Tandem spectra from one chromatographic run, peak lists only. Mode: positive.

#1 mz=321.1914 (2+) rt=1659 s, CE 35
263.1549 (18), 264.2794 (2), 289.7112 (2), 298.2249 (4), 312.8326 (100), 361.3384 (4), 362.3622 (4), 379.3184 (22), 494.3709 (3), 513.3124 (4)

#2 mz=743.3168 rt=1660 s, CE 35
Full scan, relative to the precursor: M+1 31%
239.0970 (3), 251.1413 (4), 352.3294 (5), 398.3285 (12), 448.2375 (2), 455.2529 (4), 465.2274 (7), 481.3781 (2), 483.2983 (35), 499.3857 (14), 534.2686 (2), 568.3644 (24), 578.4049 (10), 579.5660 (4), 596.3394 (100), 610.4467 (5), 628.4361 (4), 725.3364 (17), 726.3157 (9)

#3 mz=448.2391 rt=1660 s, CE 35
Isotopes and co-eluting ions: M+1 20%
194.9824 (5), 212.0814 (2), 230.0450 (66), 317.2469 (15), 328.1989 (9), 412.3319 (7), 413.2652 (4), 430.2244 (100), 431.2578 (7)

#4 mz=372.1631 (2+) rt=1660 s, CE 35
217.1494 (12), 245.0146 (35), 246.1574 (3), 345.3885 (4), 354.4804 (17), 363.3604 (100), 398.3309 (2), 499.3432 (63), 500.3878 (15), 596.4223 (6), 597.4191 (2)

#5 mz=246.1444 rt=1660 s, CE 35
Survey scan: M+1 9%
132.0255 (2), 200.1271 (10), 211.0139 (5), 228.0679 (86), 229.0336 (100)

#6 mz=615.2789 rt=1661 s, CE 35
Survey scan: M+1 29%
194.1466 (2), 222.1426 (4), 240.0940 (12), 242.2009 (4), 247.0883 (100), 286.2957 (5), 333.3055 (6), 340.1959 (6), 351.1931 (64), 358.1191 (27), 369.1803 (65), 371.3539 (3), 373.2714 (4), 376.1408 (29), 388.3730 (6), 420.3734 (2), 429.1887 (5), 438.2362 (3), 448.3788 (2), 466.2545 (25), 468.2101 (3), 484.3197 (14), 491.4056 (2), 509.3492 (3), 521.4031 (4), 527.1317 (2), 551.4168 (2), 556.0190 (6), 569.6053 (3), 579.2559 (8), 597.2767 (46), 598.5736 (2), 605.9113 (5)

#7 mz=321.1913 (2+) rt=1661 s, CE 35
263.1307 (24), 289.7520 (4), 298.2853 (6), 312.7603 (100), 361.3259 (3), 362.3650 (5), 379.2934 (27), 494.3604 (4), 513.3943 (4)

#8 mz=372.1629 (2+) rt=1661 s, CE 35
217.1052 (11), 245.0717 (35), 246.0887 (4), 345.4445 (5), 354.4982 (17), 363.3639 (100), 398.3994 (2), 499.3254 (64), 500.3678 (15), 596.3810 (7), 597.3233 (2)

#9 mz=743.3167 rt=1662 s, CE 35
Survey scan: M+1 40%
238.9702 (2), 252.0956 (2), 350.2040 (3), 352.3117 (5), 353.2897 (4), 368.2128 (2), 398.2774 (9), 399.2198 (7), 437.1284 (3), 438.3935 (5), 456.3682 (3), 465.2395 (10), 466.2684 (9), 483.2214 (38), 484.3051 (25), 498.7593 (2), 499.3945 (17), 500.3240 (15), 535.6148 (3), 552.4617 (4), 568.4185 (21), 569.4547 (27), 578.4555 (13), 579.4266 (11), 580.3317 (2), 596.2992 (99), 597.4456 (100), 610.3806 (3), 611.5357 (6), 628.3962 (9), 629.4348 (9), 682.5295 (4), 698.4992 (3), 725.7803 (12), 726.4702 (28), 727.5407 (12)

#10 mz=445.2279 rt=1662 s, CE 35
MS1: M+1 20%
173.1322 (5), 201.0505 (4), 215.1243 (4), 219.1451 (100), 231.1371 (3), 232.1726 (2), 242.1502 (2), 244.0133 (3), 357.9303 (24), 378.9011 (2), 386.7498 (13), 418.7396 (2), 426.3305 (8), 427.2385 (15), 428.2408 (3), 436.5192 (6)

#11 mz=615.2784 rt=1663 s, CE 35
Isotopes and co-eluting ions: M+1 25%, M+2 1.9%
208.9349 (2), 222.1446 (6), 227.0852 (3), 240.2096 (7), 242.1326 (4), 247.1432 (100), 322.7079 (3), 323.3080 (6), 324.2260 (2), 333.0970 (5), 340.3036 (3), 351.2224 (57), 358.0333 (24), 369.2433 (55), 371.4191 (6), 373.1279 (3), 376.1805 (27), 387.4051 (3), 388.2843 (8), 429.1955 (3), 450.3627 (2), 466.4233 (22), 468.2753 (4), 469.3330 (3), 484.3159 (4), 521.3837 (4), 528.1873 (3), 551.3394 (3), 563.7484 (2), 578.3983 (5), 579.4202 (4), 587.3033 (3), 597.2449 (57), 598.2065 (3), 602.9449 (4), 606.4172 (7)

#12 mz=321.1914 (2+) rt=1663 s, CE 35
263.1294 (22), 289.8369 (3), 298.3698 (6), 312.7297 (100), 361.4834 (4), 362.3042 (4), 379.2812 (26), 477.4626 (2), 494.3318 (4), 513.3992 (4)

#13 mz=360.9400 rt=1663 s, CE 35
148.0612 (5), 175.0547 (4), 185.0946 (12), 203.0489 (7), 213.0306 (85), 214.0342 (7), 226.1166 (6), 244.2714 (19), 296.8625 (3), 318.7139 (17), 335.1779 (3), 338.0457 (5), 338.8032 (12), 343.2383 (2), 349.1986 (100), 350.3637 (2), 350.9957 (3)

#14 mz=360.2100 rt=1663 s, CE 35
148.0700 (5), 185.1253 (16), 213.0381 (100), 342.1820 (2), 348.9978 (3), 350.7531 (3)

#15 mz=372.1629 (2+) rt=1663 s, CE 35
217.1205 (10), 245.1067 (34), 345.3166 (3), 354.4165 (15), 355.3611 (2), 363.3317 (100), 483.2330 (2), 499.3217 (62), 500.3982 (15), 596.4062 (7)

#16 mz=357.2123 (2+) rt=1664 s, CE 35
199.0710 (16), 227.0311 (35), 244.1826 (4), 348.5434 (4), 487.2832 (100), 488.4252 (11), 600.3495 (12)

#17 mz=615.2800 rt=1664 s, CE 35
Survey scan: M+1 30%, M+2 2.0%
222.1681 (7), 240.2307 (14), 241.9532 (6), 247.2012 (100), 275.2126 (4), 323.2741 (6), 333.2751 (4), 337.3594 (2), 351.2094 (59), 358.1387 (24), 369.2797 (66), 371.2729 (3), 373.1489 (2), 376.2203 (24), 388.3566 (8), 389.4367 (2), 420.3044 (2), 429.2664 (2), 448.2630 (2), 466.4107 (22), 468.2969 (5), 484.3738 (10), 521.4684 (2), 551.3353 (2), 579.2945 (4), 596.4847 (12), 597.3903 (43), 598.4164 (3), 602.8218 (5), 605.1619 (4), 606.1727 (9)

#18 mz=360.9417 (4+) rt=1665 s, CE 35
185.1256 (5), 203.0630 (4), 212.9895 (29), 214.1909 (5), 226.2359 (3), 244.3220 (13), 293.2904 (2), 302.6188 (16), 318.6534 (12), 338.5834 (10), 339.3661 (2), 349.1949 (76), 350.2291 (2), 351.1975 (4), 374.8265 (7), 376.2108 (4), 384.0811 (12), 390.7894 (26), 391.5110 (4), 394.3604 (3), 400.1608 (34), 411.9441 (7), 413.8123 (57), 431.5360 (2), 437.5347 (100), 477.4632 (3), 484.3472 (4), 485.1123 (3), 488.3709 (11), 489.3306 (2), 498.5857 (10), 507.3104 (5), 507.9446 (3), 534.0671 (8), 550.8746 (3), 599.5400 (3)

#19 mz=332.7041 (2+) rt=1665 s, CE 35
129.0756 (2), 166.0486 (3), 314.0206 (3), 315.3649 (5), 324.3732 (100), 423.2404 (3), 499.3811 (7), 500.4534 (4), 517.4065 (6), 536.3463 (11), 537.4319 (2)

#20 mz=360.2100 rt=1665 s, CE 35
148.0489 (6), 185.0797 (15), 213.0750 (100), 318.6976 (2), 338.7106 (3), 341.9937 (2), 349.1211 (3), 350.6757 (4)

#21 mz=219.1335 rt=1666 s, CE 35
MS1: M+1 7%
131.9341 (39), 173.0726 (82), 201.0244 (100)

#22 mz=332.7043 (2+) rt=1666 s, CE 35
129.0231 (2), 166.0340 (3), 315.8313 (4), 324.3743 (100), 423.3755 (2), 499.3492 (6), 500.4518 (3), 517.4236 (5), 536.3204 (9)

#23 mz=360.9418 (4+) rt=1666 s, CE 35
175.0808 (3), 185.1495 (2), 203.0579 (5), 213.0227 (24), 213.9993 (3), 214.8299 (3), 226.0675 (4), 244.1537 (11), 244.9048 (4), 302.8125 (16), 312.6064 (2), 318.6472 (18), 338.6699 (15), 349.1938 (95), 351.1319 (6), 374.8107 (3), 376.2459 (3), 384.1114 (11), 385.1349 (2), 390.8819 (27), 394.2672 (3), 400.1295 (46), 411.9291 (7), 413.9200 (44), 431.9449 (3), 437.5594 (100), 477.6366 (6), 484.5725 (4), 488.3705 (8), 489.5309 (3), 498.5585 (13), 507.6149 (10), 533.8438 (7), 534.6026 (3), 551.1829 (3), 599.5825 (2)

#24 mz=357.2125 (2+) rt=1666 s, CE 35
199.0909 (14), 211.0752 (3), 227.0168 (29), 244.2428 (6), 347.4251 (3), 348.6128 (4), 487.3431 (100), 488.4439 (8), 600.3687 (12)

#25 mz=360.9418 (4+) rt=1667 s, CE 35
175.0262 (3), 202.9412 (4), 212.9989 (8), 214.1042 (4), 226.1367 (3), 244.1556 (11), 244.9695 (4), 302.8743 (9), 318.6355 (16), 319.4630 (3), 335.3157 (2), 338.8553 (11), 344.6682 (2), 349.2276 (82), 351.0609 (2), 374.7131 (6), 376.2665 (5), 384.1295 (14), 390.7584 (19), 391.4724 (5), 394.3430 (2), 400.1688 (40), 411.8651 (5), 413.6736 (33), 414.3150 (19), 437.5860 (100), 484.5501 (3), 488.3207 (9), 489.4908 (3), 498.6166 (14), 507.5541 (8), 533.9268 (4), 534.5861 (4), 551.0123 (2)

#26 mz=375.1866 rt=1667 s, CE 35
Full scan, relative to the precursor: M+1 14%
132.0591 (2), 226.0567 (3), 244.1328 (8), 321.7714 (2), 339.1076 (8), 340.1606 (11), 357.1599 (100), 358.1153 (3)

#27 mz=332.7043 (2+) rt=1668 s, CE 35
129.1238 (2), 166.0512 (2), 315.4643 (5), 324.3491 (100), 423.3908 (2), 499.4167 (6), 500.3963 (3), 517.4226 (5), 536.3628 (11)

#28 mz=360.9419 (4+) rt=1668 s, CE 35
175.0591 (2), 202.9740 (4), 213.0664 (7), 214.2427 (6), 226.1397 (5), 244.2759 (10), 245.3454 (2), 293.4170 (4), 302.7412 (16), 318.6147 (14), 338.7316 (14), 349.2583 (75), 351.0256 (6), 374.7906 (5), 376.4128 (2), 384.2793 (10), 390.7979 (21), 391.5067 (8), 394.2438 (4), 400.1828 (43), 411.8299 (7), 413.9539 (55), 431.4278 (2), 432.3651 (2), 437.5752 (100), 438.6471 (5), 477.3045 (2), 477.9955 (2), 484.5196 (4), 488.3183 (7), 498.5217 (10), 507.3318 (4), 508.0556 (3), 534.0814 (8), 535.1153 (2), 600.1247 (3)

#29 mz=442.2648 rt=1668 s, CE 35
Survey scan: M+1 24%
213.1320 (4), 230.0503 (100), 409.8130 (5)

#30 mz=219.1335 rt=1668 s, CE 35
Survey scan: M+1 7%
131.9906 (43), 173.0546 (77), 201.0530 (100)

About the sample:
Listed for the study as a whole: food metagenome, blank sample
Instrument: LTQ-FT (Thermo Fisher Scientific)
This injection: organism: food metagenome; food: Cheeses (processed)
Study: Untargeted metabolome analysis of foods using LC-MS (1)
